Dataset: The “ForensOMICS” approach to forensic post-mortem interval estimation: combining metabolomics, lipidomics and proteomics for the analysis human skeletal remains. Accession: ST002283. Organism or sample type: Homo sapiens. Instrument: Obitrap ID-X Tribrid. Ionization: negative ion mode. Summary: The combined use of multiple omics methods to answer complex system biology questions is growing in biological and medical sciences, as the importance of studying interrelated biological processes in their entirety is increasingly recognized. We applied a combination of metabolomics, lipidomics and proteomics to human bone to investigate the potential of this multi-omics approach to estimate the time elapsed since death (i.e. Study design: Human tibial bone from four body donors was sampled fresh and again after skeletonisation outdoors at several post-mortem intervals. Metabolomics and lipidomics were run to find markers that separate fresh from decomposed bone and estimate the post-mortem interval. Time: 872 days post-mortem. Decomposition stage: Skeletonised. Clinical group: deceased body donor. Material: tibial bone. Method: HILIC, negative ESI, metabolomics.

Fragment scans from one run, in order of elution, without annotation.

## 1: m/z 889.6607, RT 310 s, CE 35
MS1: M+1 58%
m/z | intensità [%]
---: | ---:
92.0751 | 8
104.1105 | 11
104.9232 | 9
168.0421 | 39
279.2305 | 19
281.2466 | 27
289.1822 | 16
295.2259 | 23
311.2209 | 36
367.7747 | 16
385.9255 | 16
608.5702 | 16
628.7339 | 16
699.5043 | 26
811.6289 | 84
829.6393 | 100

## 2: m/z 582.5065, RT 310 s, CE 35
m/z | intensità [%]
---: | ---:
174.9550 | 41
257.7580 | 31
282.2517 | 56
283.2541 | 80
298.2466 | 38
299.2501 | 31
325.2949 | 29
392.3076 | 34
474.7616 | 30
513.8915 | 36
582.5053 | 100

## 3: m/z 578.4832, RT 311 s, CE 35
m/z | intensità [%]
---: | ---:
126.1256 | 21
149.8706 | 19
210.9975 | 18
281.2473 | 99
282.2508 | 65
282.7572 | 19
295.2262 | 70
296.2296 | 78
296.2782 | 21
398.9134 | 16
455.6634 | 17
485.4903 | 21
578.4835 | 100

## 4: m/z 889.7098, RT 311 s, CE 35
m/z | intensità [%]
---: | ---:
109.9403 | 6
115.1464 | 6
140.0083 | 8
141.0765 | 7
148.9517 | 8
168.0422 | 52
215.9659 | 8
223.2134 | 10
225.2675 | 10
253.9476 | 9
281.2470 | 25
293.2115 | 9
295.2277 | 15
311.2212 | 20
347.6811 | 10
607.4558 | 15
698.8630 | 10
699.5079 | 39
811.6293 | 83
829.6408 | 100
889.7076 | 52

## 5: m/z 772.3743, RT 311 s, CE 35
m/z | intensità [%]
---: | ---:
87.1011 | 8
95.9283 | 10
100.9329 | 46
104.9259 | 13
115.9200 | 26
131.0777 | 13
158.9745 | 72
190.9190 | 17
299.0516 | 19
375.2363 | 18
462.2841 | 64
481.1049 | 22
520.8167 | 17
594.3806 | 100
699.4822 | 17
726.4781 | 88

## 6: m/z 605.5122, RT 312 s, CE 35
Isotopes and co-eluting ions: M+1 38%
m/z | intensità [%]
---: | ---:
95.0433 | 16
100.9330 | 88
104.9237 | 17
106.8479 | 16
115.9199 | 55
142.0482 | 16
145.1802 | 16
158.9746 | 88
181.8996 | 18
237.7277 | 18
238.1131 | 18
257.9914 | 17
281.2474 | 90
299.8452 | 16
323.2581 | 46
372.9478 | 17
411.0996 | 16
605.5126 | 100

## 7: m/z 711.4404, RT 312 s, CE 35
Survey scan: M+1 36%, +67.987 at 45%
m/z | intensità [%]
---: | ---:
112.0548 | 23
112.9855 | 53
115.9209 | 26
126.9330 | 26
140.8831 | 24
166.7944 | 23
281.2482 | 56
324.1429 | 29
643.4589 | 100
647.3406 | 30

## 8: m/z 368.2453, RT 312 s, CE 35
m/z | intensità [%]
---: | ---:
156.9977 | 19
181.0332 | 9
183.0500 | 15
199.0446 | 23
224.0761 | 56
296.0966 | 45
314.2828 | 9
324.0914 | 100

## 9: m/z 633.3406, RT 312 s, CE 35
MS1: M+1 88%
m/z | intensità [%]
---: | ---:
93.0236 | 86
104.9093 | 100
157.9207 | 83
434.3991 | 91
597.9825 | 86

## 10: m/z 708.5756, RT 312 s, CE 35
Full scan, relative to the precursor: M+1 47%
m/z | intensità [%]
---: | ---:
157.0410 | 76
268.8791 | 89
277.8543 | 79
281.2484 | 100
299.0383 | 87
307.2818 | 81
320.0680 | 91
439.8119 | 87
526.4218 | 78
551.1704 | 87
584.3110 | 92
592.8101 | 80
630.1179 | 83

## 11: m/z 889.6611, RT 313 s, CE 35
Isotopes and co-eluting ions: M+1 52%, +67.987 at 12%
m/z | intensità [%]
---: | ---:
102.1084 | 7
107.0550 | 9
129.0319 | 8
150.9806 | 9
168.0422 | 57
240.0826 | 11
281.2469 | 34
311.2201 | 17
325.1048 | 12
577.4803 | 16
631.7609 | 14
699.5058 | 49
715.6299 | 14
811.6306 | 100
829.6411 | 100

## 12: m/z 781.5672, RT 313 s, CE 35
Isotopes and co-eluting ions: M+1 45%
m/z | intensità [%]
---: | ---:
87.0293 | 6
88.8837 | 6
109.0058 | 7
111.9550 | 8
144.0521 | 10
144.0583 | 11
148.8244 | 10
168.0415 | 27
185.1929 | 12
226.1788 | 13
287.3203 | 13
410.6690 | 13
674.0538 | 13
704.4949 | 14
721.5477 | 100

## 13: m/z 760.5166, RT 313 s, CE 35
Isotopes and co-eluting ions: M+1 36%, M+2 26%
m/z | intensità [%]
---: | ---:
111.8733 | 15
125.9060 | 15
125.9893 | 18
135.8721 | 15
208.0324 | 20
212.8825 | 21
216.1382 | 19
281.2473 | 77
311.2204 | 56
492.2116 | 23
529.3196 | 27
575.4661 | 100

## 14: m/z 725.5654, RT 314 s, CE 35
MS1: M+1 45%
m/z | intensità [%]
---: | ---:
85.0249 | 33
104.9570 | 39
146.1695 | 32
195.8477 | 28
229.1333 | 32
325.7830 | 30
446.3774 | 100
520.4910 | 33
567.7360 | 39
597.0779 | 35
618.9969 | 31
694.2269 | 33

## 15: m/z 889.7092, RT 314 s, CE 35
m/z | intensità [%]
---: | ---:
98.9511 | 6
110.1263 | 7
113.8936 | 7
118.9845 | 6
119.8940 | 7
168.0420 | 36
232.0762 | 10
281.2465 | 22
311.2202 | 18
582.7397 | 12
607.4556 | 20
699.5052 | 37
811.6299 | 64
829.6404 | 100
889.7071 | 50

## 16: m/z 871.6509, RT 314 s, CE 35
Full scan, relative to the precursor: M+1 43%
m/z | intensità [%]
---: | ---:
122.8447 | 5
124.8886 | 5
211.8842 | 7
212.7709 | 6
240.9820 | 7
287.7605 | 8
320.9813 | 8
405.8685 | 7
485.3268 | 7
545.9501 | 8
811.6297 | 100

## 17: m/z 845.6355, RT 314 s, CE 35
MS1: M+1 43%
m/z | intensità [%]
---: | ---:
100.9329 | 5
103.9080 | 3
116.9174 | 4
116.9302 | 4
168.0416 | 8
171.9587 | 5
229.1492 | 6
252.0244 | 5
357.8356 | 6
358.9756 | 7
374.2028 | 7
417.1889 | 6
785.6146 | 100
816.3990 | 6

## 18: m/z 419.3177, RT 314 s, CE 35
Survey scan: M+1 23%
m/z | intensità [%]
---: | ---:
89.0238 | 100
148.9559 | 31
170.8140 | 19
266.2596 | 19
313.8883 | 17
357.2809 | 55
375.2731 | 35

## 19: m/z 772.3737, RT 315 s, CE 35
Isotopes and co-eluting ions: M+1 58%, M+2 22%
m/z | intensità [%]
---: | ---:
100.9329 | 58
115.9199 | 36
120.0574 | 17
158.9744 | 80
170.0996 | 16
210.9373 | 20
248.1012 | 21
368.9250 | 20
411.2325 | 20
442.6709 | 21
462.2835 | 80
498.3422 | 21
572.1913 | 24
594.3805 | 100
726.4775 | 51

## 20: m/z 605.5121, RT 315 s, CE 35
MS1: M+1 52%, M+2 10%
m/z | intensità [%]
---: | ---:
100.9330 | 65
115.9200 | 41
145.1643 | 12
158.9747 | 74
221.9921 | 13
224.2740 | 13
235.1263 | 14
281.2469 | 93
297.2427 | 28
307.2629 | 47
323.2580 | 77
341.2676 | 20
498.3257 | 13
551.8137 | 17
572.1038 | 14
605.5120 | 100

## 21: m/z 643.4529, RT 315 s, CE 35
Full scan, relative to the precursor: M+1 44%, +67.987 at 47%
m/z | intensità [%]
---: | ---:
92.0632 | 13
136.0663 | 13
281.2473 | 100
284.8892 | 15
293.2108 | 32
311.2209 | 32
465.2694 | 21
575.4645 | 45
643.4539 | 98

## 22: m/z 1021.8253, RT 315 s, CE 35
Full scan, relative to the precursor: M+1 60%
m/z | intensità [%]
---: | ---:
100.9521 | 19
158.2083 | 28
179.9305 | 27
189.1146 | 26
193.0382 | 27
207.8879 | 33
213.0947 | 29
257.8001 | 29
281.2468 | 100
311.2217 | 45
411.9550 | 31
559.1981 | 35
575.4677 | 65
960.6193 | 33

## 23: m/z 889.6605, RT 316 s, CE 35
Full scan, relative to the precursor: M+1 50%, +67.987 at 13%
m/z | intensità [%]
---: | ---:
92.8811 | 13
104.9038 | 14
104.9091 | 15
135.9639 | 15
168.0422 | 52
182.8133 | 20
281.2470 | 33
311.2208 | 39
313.2361 | 29
355.1759 | 21
533.2817 | 24
593.4753 | 23
607.4550 | 43
699.5047 | 70
714.6731 | 21
811.6328 | 81
829.6434 | 100

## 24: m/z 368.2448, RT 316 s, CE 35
m/z | intensità [%]
---: | ---:
183.0494 | 13
199.0444 | 34
224.0760 | 63
251.9977 | 13
268.0659 | 18
296.0970 | 66
315.3592 | 12
324.0918 | 100

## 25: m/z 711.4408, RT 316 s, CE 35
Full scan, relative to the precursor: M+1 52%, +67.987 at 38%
m/z | intensità [%]
---: | ---:
112.9855 | 60
127.0852 | 41
187.0004 | 37
281.2489 | 69
388.8874 | 40
539.0888 | 37
631.9377 | 41
639.1467 | 52
643.4564 | 100

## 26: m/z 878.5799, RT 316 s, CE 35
m/z | intensità [%]
---: | ---:
91.0215 | 10
96.0416 | 7
102.9177 | 7
115.0126 | 7
126.1033 | 7
134.9511 | 10
149.0082 | 13
152.9793 | 10
165.0402 | 27
168.8157 | 11
172.1016 | 10
200.1292 | 11
218.0796 | 12
223.0271 | 44
281.2462 | 18
291.3124 | 12
306.0623 | 12
326.9976 | 13
481.6686 | 14
693.8629 | 12
742.6083 | 19
832.5771 | 100

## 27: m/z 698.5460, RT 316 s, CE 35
m/z | intensità [%]
---: | ---:
87.0226 | 83
89.0411 | 100
104.9152 | 100
117.8898 | 88
217.0652 | 85
297.2811 | 95
459.7843 | 91

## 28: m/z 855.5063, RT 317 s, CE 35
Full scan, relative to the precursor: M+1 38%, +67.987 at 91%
m/z | intensità [%]
---: | ---:
92.9906 | 29
104.8814 | 38
112.8404 | 37
112.9850 | 100
118.9499 | 38
125.0892 | 34
153.0090 | 51
186.0949 | 50
256.0314 | 57
261.2611 | 52
274.1761 | 55
313.0592 | 51
397.7993 | 64
452.7774 | 61
464.3813 | 64
497.4716 | 65
630.4832 | 67

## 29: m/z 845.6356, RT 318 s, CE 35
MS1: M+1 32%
m/z | intensità [%]
---: | ---:
107.0031 | 4
112.9849 | 4
126.0700 | 5
157.8277 | 5
168.0424 | 13
227.7912 | 7
234.2842 | 7
264.2649 | 7
283.9297 | 6
290.7357 | 7
335.0190 | 7
337.0474 | 8
339.1329 | 7
345.1294 | 7
359.3091 | 7
663.4488 | 11
785.6157 | 100

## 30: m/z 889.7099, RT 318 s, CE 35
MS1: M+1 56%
m/z | intensità [%]
---: | ---:
99.1141 | 9
104.8807 | 11
162.9751 | 13
179.8418 | 16
185.1049 | 16
258.2844 | 19
281.2472 | 30
311.2209 | 40
369.9207 | 20
426.8039 | 16
699.5051 | 39
829.6362 | 39
889.7096 | 100

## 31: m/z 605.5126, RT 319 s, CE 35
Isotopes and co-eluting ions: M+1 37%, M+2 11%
m/z | intensità [%]
---: | ---:
100.0056 | 9
100.9330 | 53
115.9199 | 13
157.8829 | 12
158.9747 | 32
159.1344 | 10
174.1158 | 9
264.7698 | 11
266.7120 | 9
281.2474 | 100
297.2411 | 20
307.2634 | 15
309.2785 | 38
323.2575 | 55
341.2674 | 14
523.3239 | 11
605.5125 | 95

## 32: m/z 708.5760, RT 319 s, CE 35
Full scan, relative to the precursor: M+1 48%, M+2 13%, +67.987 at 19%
m/z | intensità [%]
---: | ---:
222.0915 | 20
231.1149 | 20
276.8184 | 26
281.2495 | 100
314.0155 | 22
435.2896 | 23
446.7279 | 24
515.0665 | 22
626.6889 | 24
627.1788 | 22

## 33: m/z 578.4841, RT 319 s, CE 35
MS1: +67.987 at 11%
m/z | intensità [%]
---: | ---:
115.0177 | 14
116.8915 | 12
173.9496 | 14
221.9552 | 14
279.2316 | 34
281.2474 | 48
282.2507 | 57
295.2264 | 100
296.2298 | 93
393.7825 | 13
532.4425 | 37
578.4820 | 61

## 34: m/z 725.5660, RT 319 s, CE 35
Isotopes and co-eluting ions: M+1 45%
m/z | intensità [%]
---: | ---:
83.9229 | 28
101.9124 | 32
110.9756 | 34
365.8691 | 32
403.2697 | 35
409.1620 | 33
446.3778 | 100
478.0106 | 29
599.2723 | 28

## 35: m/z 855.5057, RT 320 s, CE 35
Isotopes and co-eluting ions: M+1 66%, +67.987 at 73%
m/z | intensità [%]
---: | ---:
104.8525 | 19
106.9195 | 16
112.9849 | 100
127.8979 | 20
132.0115 | 19
147.8617 | 21
171.0372 | 24
258.9218 | 25
351.0962 | 25
400.3924 | 25
659.5112 | 61
843.0348 | 32

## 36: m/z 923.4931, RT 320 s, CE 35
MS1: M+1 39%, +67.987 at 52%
m/z | intensità [%]
---: | ---:
94.9240 | 27
108.9292 | 41
110.0618 | 30
112.9849 | 100
153.8948 | 39
206.1123 | 49
239.7401 | 48
250.1073 | 51
251.7666 | 58
325.0513 | 51
443.5289 | 50
499.7634 | 63
576.7856 | 57

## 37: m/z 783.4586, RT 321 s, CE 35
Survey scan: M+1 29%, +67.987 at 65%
m/z | intensità [%]
---: | ---:
102.0165 | 9
112.9848 | 54
166.1460 | 16
168.1019 | 15
240.8857 | 16
281.2471 | 78
297.2415 | 86
437.1436 | 17
579.4948 | 23
633.1929 | 18
647.4839 | 100
719.3735 | 22

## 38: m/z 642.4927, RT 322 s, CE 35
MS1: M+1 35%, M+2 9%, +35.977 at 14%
m/z | intensità [%]
---: | ---:
85.9386 | 21
257.0909 | 17
428.4806 | 17
460.8815 | 18
464.2735 | 63
506.3206 | 67
519.6215 | 21
544.3998 | 20
596.3714 | 100

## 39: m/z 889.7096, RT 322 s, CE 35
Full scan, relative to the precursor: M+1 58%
m/z | intensità [%]
---: | ---:
108.8762 | 8
156.8278 | 11
198.0448 | 13
281.2470 | 29
295.2260 | 17
311.2211 | 47
343.8300 | 19
538.5704 | 15
539.4511 | 15
607.4568 | 38
756.5554 | 15
840.5473 | 15
857.4481 | 17
889.7098 | 100

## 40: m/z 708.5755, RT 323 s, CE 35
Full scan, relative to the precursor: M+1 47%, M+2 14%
m/z | intensità [%]
---: | ---:
95.9850 | 32
105.9660 | 31
176.9307 | 37
199.9732 | 34
278.9385 | 40
281.2497 | 100
291.0618 | 37
476.4259 | 31
581.2198 | 35
